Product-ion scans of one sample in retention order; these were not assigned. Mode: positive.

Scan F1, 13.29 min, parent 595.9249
> 123.0782 7
> 135.0830 11
> 145.1015 13
> 147.0802 9
> 165.0906 37
> 183.1121 23
> 185.1338 7
> 191.1042 7
> 197.1346 10
> 203.1448 21
> 207.1352 15
> 209.1327 7
> 211.1444 8
> 219.1289 7
> 221.1510 100
> 225.1683 7
> 227.1423 7
> 233.1532 7
> 247.1694 19
> 257.1506 7
> 287.1982 23
> 299.2043 10
> 311.2902 10
> 325.2196 7
> 365.2538 10
> 391.2648 15
> 419.2892 7
> 427.2844 10

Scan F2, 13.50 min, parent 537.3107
> 157.0185 3
> 220.1919 3
> 245.2247 4
> 256.2197 5
> 256.2619 51
> 262.2175 3
> 262.2537 27
> 263.1495 3
> 263.2553 8
> 274.2719 7
> 279.0846 3
> 280.2599 4
> 282.2778 10
> 283.2614 69
> 284.2943 79
> 285.2979 5
> 299.3082 3
> 302.3011 7
> 310.2785 3
> 311.2937 57
> 535.2829 4
> 537.3117 100

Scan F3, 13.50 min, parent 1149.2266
> 121.1011 9
> 135.1174 11
> 215.1822 11
> 233.1872 6
> 305.1183 8
> 307.1219 5
> 307.2257 39
> 308.2270 7
> 313.0815 6
> 332.1540 7
> 335.1496 20
> 335.2580 40
> 381.1616 8
> 383.1536 7
> 469.2800 100
> 470.2833 29
> 471.2829 7
> 497.3102 29
> 498.3105 10
> 567.4401 7
> 568.4480 7
> 571.2366 9
> 775.4615 5
> 775.9622 6
> 803.4257 42
> 804.4274 28
> 805.4299 17
> 806.4128 12

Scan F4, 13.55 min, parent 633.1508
> 147.1181 2
> 167.0574 2
> 223.0639 5
> 224.0614 6
> 225.0630 5
> 226.0505 2
> 227.0421 4
> 266.9980 2
> 268.9920 1
> 283.0521 2
> 285.0058 5
> 286.0103 3
> 287.0074 5
> 299.0597 6
> 300.0612 4
> 301.0637 5
> 355.0691 5
> 356.0683 7
> 357.0675 9
> 358.0658 4
> 359.0332 2
> 361.0290 3
> 373.0971 2
> 374.0992 1
> 431.0891 1
> 519.4096 4
> 520.4135 2
> 633.1497 100

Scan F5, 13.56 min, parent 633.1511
> 209.0337 1
> 223.0623 6
> 224.0630 3
> 225.0444 5
> 225.0597 5
> 226.0448 2
> 227.0415 3
> 269.0008 2
> 285.0081 5
> 286.0088 4
> 287.0073 3
> 299.0608 6
> 300.0642 4
> 301.0610 6
> 302.0558 1
> 355.0694 7
> 356.0718 6
> 357.0672 11
> 358.0687 4
> 359.0288 2
> 359.0692 1
> 360.0286 2
> 361.0264 5
> 362.0269 2
> 371.0993 1
> 373.0964 2
> 519.4041 2
> 633.1506 100

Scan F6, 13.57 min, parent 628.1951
> 149.0453 7
> 167.0553 10
> 207.0335 7
> 223.0627 63
> 224.0635 14
> 225.0431 33
> 226.0450 6
> 266.9998 14
> 281.0503 12
> 285.0093 49
> 286.0099 13
> 287.0073 7
> 297.0802 6
> 299.0613 53
> 300.0609 15
> 301.0605 7
> 341.0177 7
> 355.0700 100
> 356.0702 35
> 357.0678 18
> 358.0677 4
> 359.0287 26
> 360.0294 6
> 361.0255 5
> 371.1024 12
> 372.1005 5
> 373.0871 4
> 429.0884 8

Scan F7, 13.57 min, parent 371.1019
> 145.1005 5
> 147.0650 4
> 149.0466 4
> 167.0546 10
> 169.0357 4
> 185.0935 4
> 225.0450 4
> 250.9659 6
> 265.0225 4
> 266.9983 40
> 267.9962 5
> 268.9768 30
> 269.9785 12
> 270.9763 7
> 271.9586 3
> 281.0536 10
> 283.0306 12
> 284.0308 5
> 285.0092 100
> 286.0097 23
> 286.9993 7
> 288.0103 5
> 299.0598 45
> 300.0623 16
> 304.0282 5
> 369.3041 3

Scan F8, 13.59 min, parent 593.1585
> 142.9399 19
> 147.0644 11
> 149.0438 29
> 167.0565 39
> 221.0861 17
> 225.0412 10
> 239.0938 34
> 240.0922 11
> 241.0889 6
> 266.9969 28
> 268.9942 8
> 281.0510 22
> 282.0489 6
> 285.0094 100
> 286.0067 20
> 287.0062 18
> 299.0623 75
> 300.0645 25
> 301.0597 14
> 303.0226 11
> 344.9734 13
> 355.0680 92
> 356.0679 36
> 357.0693 13
> 358.0669 7
> 400.9850 13
> 415.0348 9
> 418.9904 26

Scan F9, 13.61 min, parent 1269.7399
> 607.2895 100
> 608.2920 46
> 609.2946 11

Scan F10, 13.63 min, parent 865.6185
> 109.0907 3
> 252.2699 4
> 263.0627 3
> 264.2696 21
> 265.2343 3
> 265.2730 7
> 282.2791 4
> 371.1801 4
> 502.5013 3
> 520.5154 9
> 865.6188 100

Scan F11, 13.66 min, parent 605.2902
> 459.2199 4
> 460.2266 8
> 461.2338 10
> 462.2374 4
> 473.2365 3
> 505.2250 4
> 519.2341 3
> 547.2702 100
> 548.2733 23
> 575.2642 4
> 578.2576 4
> 579.2936 5

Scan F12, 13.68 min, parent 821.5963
> 89.0580 3
> 119.0610 4
> 264.8522 4
> 283.0181 4
> 345.2374 3
> 821.5955 100

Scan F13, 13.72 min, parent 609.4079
> 149.1311 4
> 169.0269 4
> 460.2292 5
> 461.2293 6
> 497.4204 10
> 498.4166 4
> 505.2263 3
> 547.2704 32
> 548.2796 9
> 549.2784 3
> 607.2906 100

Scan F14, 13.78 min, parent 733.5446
> 184.0724 36
> 185.0772 4
> 195.1204 3
> 215.1831 5
> 623.4222 6
> 733.5441 100

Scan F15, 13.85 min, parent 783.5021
> 101.0146 2
> 119.0883 3
> 121.0979 2
> 135.1183 3
> 179.0656 2
> 184.0720 27
> 197.0868 2
> 215.1760 3
> 261.1465 2
> 262.2231 2
> 265.1341 2
> 311.2599 3
> 321.2414 4
> 441.2762 2
> 505.2797 16
> 506.2803 6
> 519.2976 17
> 520.2904 5
> 783.5027 100

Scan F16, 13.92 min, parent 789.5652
> 133.9746 1
> 147.1141 1
> 184.0727 9
> 185.0851 1
> 197.0754 1
> 335.2631 1
> 339.2063 1
> 339.2782 1
> 353.1838 1
> 358.2832 1
> 359.2849 1
> 360.2788 1
> 397.2736 4
> 398.2847 1
> 415.2823 8
> 416.2947 1
> 507.9581 1
> 787.1588 1
> 789.5657 100

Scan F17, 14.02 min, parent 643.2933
> 121.1004 7
> 133.1022 4
> 137.0549 3
> 161.1390 4
> 195.1004 3
> 217.1790 3
> 333.2072 6
> 349.2322 4
> 389.2377 5
> 583.4777 3
> 641.4438 4
> 643.2872 100

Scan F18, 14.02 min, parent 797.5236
> 161.1300 6
> 195.0980 6
> 357.2797 8
> 385.3107 5
> 387.2005 4
> 387.3287 5
> 519.3010 7
> 538.5186 9
> 755.3571 5
> 795.5031 5
> 797.5157 100

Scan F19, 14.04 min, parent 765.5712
> 135.1167 11
> 149.1315 4
> 163.1477 5
> 175.1541 4
> 221.1550 5
> 247.1633 7
> 257.2224 4
> 259.2180 4
> 261.1788 5
> 261.2197 5
> 275.2033 7
> 309.2424 30
> 310.2369 8
> 325.2177 4
> 335.2559 26
> 337.2630 6
> 339.2682 6
> 340.2789 4
> 355.2634 22
> 356.2664 7
> 357.2782 100
> 358.2828 20
> 373.2719 8
> 375.2846 4
> 569.4542 6
> 620.3021 6
> 639.4250 4
> 651.4665 5

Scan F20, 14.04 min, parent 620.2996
> 393.9698 5
> 455.9899 4
> 459.2177 3
> 460.2261 6
> 461.2318 9
> 462.2360 3
> 473.2348 3
> 475.9925 5
> 477.9901 8
> 533.2532 7
> 540.0068 22
> 558.0165 7
> 561.2858 100
> 562.2895 33
> 563.2911 5
> 575.2658 4
> 589.2800 4
> 593.2778 14
> 594.2778 5

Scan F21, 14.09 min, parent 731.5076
> 95.0840 5
> 109.0995 8
> 119.0842 4
> 121.0999 9
> 123.1129 6
> 135.1145 5
> 147.1181 6
> 161.1297 6
> 179.1026 5
> 184.0733 100
> 185.0809 5
> 197.1291 6
> 207.1408 5
> 211.1507 4
> 243.1750 6
> 249.1469 5
> 261.2250 5
> 277.1204 5
> 291.2273 4
> 309.2365 7
> 335.2543 5
> 339.2606 4
> 343.0960 5
> 357.2789 15
> 414.2969 20
> 585.4340 5
> 714.4909 5
> 729.4769 6

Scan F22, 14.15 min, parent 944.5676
> 127.0369 15
> 145.0530 11
> 183.0639 11
> 261.2218 21
> 313.2744 88
> 314.2789 14
> 333.1512 12
> 335.1509 16
> 335.2575 100
> 336.2587 21
> 337.1638 13
> 383.0317 12
> 409.1806 18
> 410.1958 16
> 475.2266 12
> 475.3211 10
> 479.1943 15
> 497.3100 39
> 498.3170 14
> 549.2554 13
> 571.2352 14
> 573.4932 25
> 659.3653 15
> 809.4658 65
> 810.4762 27
> 811.4664 35
> 940.5900 13
> 941.5908 16

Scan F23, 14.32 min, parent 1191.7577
> 109.1003 6
> 115.0420 5
> 225.0425 4
> 261.2221 19
> 333.1458 6
> 335.1520 18
> 335.2585 68
> 336.1499 4
> 336.2607 25
> 409.1906 8
> 410.1927 7
> 411.1866 5
> 412.1924 8
> 479.1884 7
> 481.2068 4
> 497.3103 100
> 498.3147 38
> 499.3174 11
> 553.2240 7
> 571.2392 5
> 595.4880 6
> 804.0011 5
> 804.4891 6
> 831.4557 42
> 832.4621 17
> 833.4451 18
> 834.4481 11
> 835.4605 6

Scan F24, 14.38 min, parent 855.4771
> 203.0999 5
> 232.9946 5
> 283.0159 5
> 407.1950 5
> 519.2947 13
> 797.5166 100
> 798.5280 42
> 799.5234 12
> 800.5462 7

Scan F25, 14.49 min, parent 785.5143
> 168.1088 4
> 173.0831 4
> 173.1388 5
> 184.0729 100
> 285.2505 5
> 305.2466 5
> 314.2765 4
> 322.2510 6
> 330.1564 5
> 339.2702 9
> 357.2814 5
> 464.2853 20
> 465.2850 4
> 505.2676 6
> 507.2878 9
> 508.2803 6
> 519.2974 13
> 783.4836 4
> 785.5165 62

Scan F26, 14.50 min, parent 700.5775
> 184.0705 23
> 209.0731 4
> 252.2697 8
> 253.2727 3
> 256.2660 5
> 264.2675 100
> 265.2728 16
> 282.2740 12
> 313.1827 3
> 520.5132 5
> 697.5283 4
> 698.5527 4

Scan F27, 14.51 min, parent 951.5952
> 98.0681 5
> 128.9507 5
> 673.3757 8
> 681.3452 17
> 951.5987 100

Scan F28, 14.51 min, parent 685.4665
> 123.0398 10
> 179.1799 11
> 209.0804 11
> 264.2691 31
> 282.2723 13
> 311.1416 10
> 349.1980 100
> 350.2015 14
> 405.1721 12
> 405.2287 51
> 571.4158 19
> 625.4346 11
> 683.4195 10

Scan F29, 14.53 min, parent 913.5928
> 153.0508 5
> 187.9712 5
> 313.2699 4
> 497.3012 4
> 657.3556 6
> 659.3573 5
> 747.4874 5
> 913.5946 100

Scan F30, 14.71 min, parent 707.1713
> 184.0737 17
> 223.0647 10
> 224.0618 4
> 225.0411 6
> 285.0127 9
> 287.0082 4
> 299.0619 7
> 300.0622 5
> 301.0603 5
> 302.0654 5
> 313.2879 3
> 342.0252 3
> 355.0689 14
> 356.0682 13
> 357.0728 12
> 358.0645 4
> 359.0259 8
> 360.0327 5
> 361.0329 9
> 362.0340 5
> 431.0932 4
> 495.2617 5
> 551.3262 6
> 607.3849 6
> 648.4102 3
> 663.4272 4
> 663.4644 3
> 707.1725 100

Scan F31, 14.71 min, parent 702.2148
> 149.0434 8
> 167.0538 9
> 184.0730 17
> 223.0636 50
> 224.0621 10
> 225.0444 25
> 226.0446 7
> 266.9978 9
> 281.0520 12
> 285.0094 48
> 286.0117 7
> 297.0811 9
> 299.0604 62
> 300.0608 16
> 301.0586 9
> 341.0142 13
> 355.0683 100
> 356.0706 34
> 357.0665 17
> 359.0281 59
> 360.0290 16
> 361.0292 8
> 371.0993 22
> 372.1051 12
> 373.0810 7
> 429.0868 20
> 430.0912 7
> 622.0316 13

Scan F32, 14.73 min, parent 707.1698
> 184.0716 2
> 223.0640 6
> 224.0658 2
> 225.0565 4
> 227.0387 2
> 285.0106 3
> 286.0076 2
> 287.0059 3
> 299.0635 5
> 300.0645 2
> 301.0601 4
> 341.0186 1
> 342.0174 1
> 343.0140 1
> 355.0709 6
> 356.0726 7
> 357.0679 11
> 358.0685 3
> 359.0323 4
> 360.0246 3
> 361.0254 5
> 362.0263 2
> 371.1003 2
> 372.1028 1
> 373.0991 2
> 430.0879 1
> 431.0863 2
> 707.1678 100

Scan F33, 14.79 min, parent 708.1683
> 167.0550 3
> 184.0730 12
> 223.0673 3
> 224.0636 4
> 283.0487 4
> 285.0061 5
> 286.0093 3
> 287.0032 7
> 299.0676 3
> 301.0578 3
> 302.0565 3
> 355.0737 4
> 356.0711 3
> 357.0630 6
> 358.0758 7
> 359.0312 4
> 359.0587 3
> 361.0272 4
> 362.0259 4
> 371.1053 3
> 439.2019 3
> 495.2674 5
> 551.3359 5
> 552.3343 3
> 607.3940 3
> 663.4297 3
> 664.4543 3
> 708.1684 100

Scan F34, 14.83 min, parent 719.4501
> 123.1205 8
> 137.0595 20
> 138.0606 5
> 163.1132 5
> 175.1132 8
> 181.0814 8
> 184.0747 5
> 203.1835 6
> 231.1734 19
> 232.1697 6
> 239.2335 6
> 249.1835 19
> 277.1416 12
> 277.1785 100
> 278.1836 26
> 279.1835 5
> 295.1873 13
> 313.2726 10
> 351.2137 12
> 352.2162 6
> 495.2717 5
> 589.4415 41
> 590.4485 22
> 591.4603 5
> 607.3934 8
> 649.4285 6
> 717.4740 6
> 717.5166 7

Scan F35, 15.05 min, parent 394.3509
> 134.0983 16
> 135.0979 6
> 178.0931 4
> 235.1624 4
> 239.0711 4
> 323.2570 5
> 394.3454 100

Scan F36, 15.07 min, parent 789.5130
> 181.0831 11
> 184.0708 83
> 207.0181 6
> 245.0726 6
> 337.2449 6
> 486.2639 6
> 505.2788 6
> 511.2871 11
> 521.3052 9
> 533.2646 29
> 534.2784 12
> 613.4823 9
> 787.5385 23
> 789.5143 100

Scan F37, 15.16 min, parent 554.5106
> 95.0775 4
> 137.1329 4
> 147.1158 3
> 245.2254 5
> 250.2523 11
> 251.2565 4
> 256.2691 4
> 262.2521 100
> 263.2552 18
> 264.2593 5
> 280.2646 17
> 281.2730 5
> 298.2742 9
> 516.4747 3

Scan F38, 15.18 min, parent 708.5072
> 184.0720 8
> 221.1112 4
> 239.1113 4
> 252.0849 5
> 383.1465 7
> 439.2038 42
> 440.2146 7
> 495.2637 95
> 496.2267 9
> 496.2682 56
> 497.2641 9
> 498.2899 6
> 551.3274 100
> 552.3347 47
> 553.3466 10
> 593.4664 8
> 607.3925 82
> 608.3987 32
> 663.4508 67
> 664.3645 4
> 664.4606 16
> 665.4589 9
> 687.4709 5

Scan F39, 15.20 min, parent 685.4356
> 685.4344 100

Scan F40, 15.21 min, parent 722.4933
> 439.2034 6
> 495.2665 32
> 496.2690 13
> 551.3288 36
> 552.3289 16
> 607.3902 23
> 608.3923 12
> 663.4530 13
> 664.4567 7
> 685.4331 100

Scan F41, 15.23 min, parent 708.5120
> 184.0735 4
> 383.1390 3
> 439.2016 22
> 440.2092 6
> 495.2651 83
> 496.2674 28
> 497.2743 5
> 551.3287 100
> 552.3337 28
> 553.3555 3
> 607.3133 4
> 607.3885 63
> 608.3937 30
> 609.3967 7
> 647.4146 5
> 648.4111 4
> 663.4545 36
> 664.4621 14
> 665.4484 4

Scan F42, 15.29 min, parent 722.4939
> 439.2021 12
> 440.2043 4
> 495.2644 65
> 496.2679 18
> 551.3277 61
> 552.3277 20
> 553.3311 4
> 607.3903 45
> 608.3932 17
> 609.4008 4
> 663.4532 23
> 664.4562 11
> 685.4364 100

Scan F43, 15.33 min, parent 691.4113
> 357.2626 6
> 607.3853 5
> 657.3838 5
> 687.4432 34
> 688.3535 5
> 688.4424 100
> 689.3748 5
> 689.4521 20

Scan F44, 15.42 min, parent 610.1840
> 149.0434 12
> 159.1136 9
> 167.0573 24
> 221.0884 23
> 222.0847 10
> 239.0944 64
> 240.0970 18
> 257.2299 9
> 266.9953 18
> 281.0499 22
> 285.0072 73
> 286.0085 16
> 287.0023 8
> 299.0627 34
> 300.0666 11
> 301.0572 15
> 355.0131 10
> 355.0667 100
> 356.0714 48
> 357.0696 41
> 373.0857 11
> 400.9891 17
> 401.9821 8
> 415.0289 17
> 416.0435 12
> 418.9991 9
> 419.9921 10
> 495.4077 8

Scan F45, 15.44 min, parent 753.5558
> 93.0712 4
> 105.0714 5
> 109.0636 4
> 109.1024 7
> 117.0720 4
> 131.0853 5
> 149.1318 4
> 159.1147 5
> 163.1502 5
> 185.1360 4
> 191.1428 3
> 209.1524 3
> 243.2079 4
> 261.2230 23
> 313.2734 100
> 314.2754 6
> 317.2500 4
> 335.2565 33
> 336.2593 5
> 353.2656 5
> 359.2545 4
> 369.2338 3
> 495.2643 9
> 497.3112 3
> 552.3295 6
> 573.4778 6
> 574.4951 5
> 709.3743 5

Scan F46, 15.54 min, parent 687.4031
> 685.4350 100
> 685.5506 4

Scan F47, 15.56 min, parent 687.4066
> 685.4347 100
> 685.5531 4

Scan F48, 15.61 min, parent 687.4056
> 685.4352 100
> 685.5536 5

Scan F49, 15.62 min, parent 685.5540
> 497.2756 8
> 683.5398 15
> 685.5532 100

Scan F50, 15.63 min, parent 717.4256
> 132.0922 5
> 228.1518 8
> 323.2744 5
> 339.2684 7
> 387.2639 5
> 402.2902 15
> 403.2952 10
> 416.3121 9
> 441.2079 6
> 481.2393 8
> 481.2774 7
> 497.2751 20
> 498.2845 12
> 514.2416 10
> 535.2959 5
> 589.4515 5
> 631.5067 5
> 669.3188 6
> 669.3994 95
> 670.4089 45
> 671.4110 17
> 687.4202 23
> 702.3063 6
> 702.4022 100
> 703.4099 49
> 704.4120 11
> 715.3652 5
> 717.4325 17

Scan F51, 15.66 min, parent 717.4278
> 214.1344 4
> 228.1490 5
> 402.2920 18
> 403.2912 6
> 416.3036 10
> 425.1884 3
> 441.2148 4
> 481.2487 7
> 482.2515 4
> 497.2759 23
> 498.2848 9
> 514.2424 6
> 613.3455 5
> 630.3297 3
> 655.3875 6
> 669.4044 81
> 670.4099 47
> 671.4144 15
> 687.4100 10
> 688.4108 6
> 689.4323 4
> 702.4037 100
> 703.4056 41
> 704.4024 9
> 717.4262 12

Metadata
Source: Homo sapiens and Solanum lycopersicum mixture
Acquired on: maXis
Serum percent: 0
Extract: 70/30 methanol/water, SPE Oasis HLB
Material: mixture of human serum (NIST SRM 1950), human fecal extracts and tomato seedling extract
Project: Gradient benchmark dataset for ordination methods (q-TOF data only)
